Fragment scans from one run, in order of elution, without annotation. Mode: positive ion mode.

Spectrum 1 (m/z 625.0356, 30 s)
393.9710 2% | 475.9942 3% | 477.9908 4% | 540.0069 10% | 558.0161 4%
622.0295 100% | 623.0326 17%

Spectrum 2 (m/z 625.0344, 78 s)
393.9717 3% | 455.9875 2% | 475.9940 3% | 477.9902 5% | 540.0068 12%
558.0175 4% | 622.0289 100% | 623.0320 19%

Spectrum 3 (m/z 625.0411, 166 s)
393.9713 2% | 455.9876 2% | 475.9941 3% | 477.9904 4% | 540.0067 12%
558.0164 4% | 622.0286 100% | 623.0316 18%

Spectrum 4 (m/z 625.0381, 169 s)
393.9712 2% | 475.9936 3% | 477.9890 5% | 540.0067 12% | 558.0171 4%
622.0291 100% | 623.0322 18%

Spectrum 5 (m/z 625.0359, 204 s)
455.9880 2% | 475.9940 2% | 477.9892 5% | 540.0062 11% | 558.0168 4%
622.0289 100% | 623.0315 18%

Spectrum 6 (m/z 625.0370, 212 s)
393.9719 2% | 455.9885 2% | 475.9940 3% | 477.9900 4% | 540.0062 11%
558.0172 4% | 622.0292 100% | 623.0316 17%

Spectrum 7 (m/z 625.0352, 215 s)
393.9717 3% | 455.9868 2% | 475.9953 3% | 477.9908 5% | 540.0057 13%
558.0168 4% | 622.0290 100% | 623.0323 18%

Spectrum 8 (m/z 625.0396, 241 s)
393.9716 2% | 455.9875 2% | 475.9947 3% | 477.9889 4% | 540.0063 12%
558.0164 4% | 622.0288 100% | 623.0318 18%

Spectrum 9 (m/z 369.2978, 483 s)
297.4884 6% | 369.2966 100%

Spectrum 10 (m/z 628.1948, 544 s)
167.0576 7% | 207.0305 10% | 223.0645 53% | 224.0658 10% | 225.0454 15%
266.9992 9% | 281.0530 18% | 285.0104 42% | 286.0133 9% | 297.0826 8%
299.0615 54% | 300.0605 14% | 301.0640 10% | 341.0197 8% | 355.0694 100%
356.0705 25% | 357.0722 21% | 359.0300 25% | 361.0234 7% | 371.1019 17%
372.1005 8% | 429.0890 9%

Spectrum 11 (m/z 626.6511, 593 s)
190.9010 7% | 331.9597 2% | 394.9682 2% | 413.9779 2% | 456.9906 3%
475.9913 4% | 476.9899 6% | 477.9886 4% | 478.9902 4% | 479.9969 2%
540.0048 4% | 541.0070 10% | 542.0108 5% | 559.0148 4% | 622.0286 5%
623.0314 100% | 624.0347 64% | 625.0352 10%

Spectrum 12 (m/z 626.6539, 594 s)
190.9021 8% | 331.9536 3% | 332.9566 2% | 393.9693 4% | 394.9735 3%
413.9837 5% | 414.9857 3% | 456.9931 4% | 475.9874 2% | 476.9879 5%
477.9809 3% | 478.9936 5% | 479.9904 3% | 540.0044 4% | 541.0081 15%
542.0076 6% | 559.0178 8% | 560.0230 5% | 622.0344 6% | 623.0323 100%
624.0338 76% | 625.0370 7%

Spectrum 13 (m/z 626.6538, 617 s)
190.9025 6% | 247.9346 2% | 351.9641 3% | 393.9741 2% | 394.9755 2%
413.9786 3% | 414.9789 3% | 415.9716 3% | 456.9922 3% | 457.9861 2%
476.9994 5% | 477.9911 5% | 478.9941 5% | 479.9899 3% | 540.0056 6%
541.0101 15% | 542.0105 8% | 559.0176 7% | 622.0277 5% | 623.0319 100%
624.0322 78% | 625.0356 9%

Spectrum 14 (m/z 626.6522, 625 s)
190.9023 9% | 288.9544 2% | 352.9587 2% | 393.9738 3% | 394.9730 3%
415.9673 2% | 476.9943 4% | 477.9908 4% | 478.9931 7% | 540.0093 4%
541.0108 20% | 542.0021 6% | 559.0223 7% | 560.0156 2% | 622.0289 7%
623.0319 100% | 624.0346 71% | 625.0311 7%

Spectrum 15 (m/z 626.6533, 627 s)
190.9023 8% | 331.9554 2% | 351.9590 2% | 393.9756 3% | 394.9721 2%
395.9742 2% | 413.9810 3% | 414.9811 3% | 456.9916 2% | 476.9900 3%
477.9959 4% | 478.9907 6% | 479.9954 2% | 540.0056 3% | 541.0110 16%
542.0093 9% | 559.0219 5% | 560.0176 3% | 622.0275 4% | 623.0316 100%
624.0320 64% | 625.0353 4%

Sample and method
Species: Mus musculus
MS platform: maXis
Study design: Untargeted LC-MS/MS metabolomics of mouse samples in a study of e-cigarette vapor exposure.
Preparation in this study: Standard methanol extraction; Bruker maXis Impact, C18 reversed-phase UHPLC, positive-mode LC-MS/MS, 12 min gradient, 5 uL injection.
Extract: methanol
Method: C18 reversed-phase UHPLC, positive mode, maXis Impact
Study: SEED - - E-cig
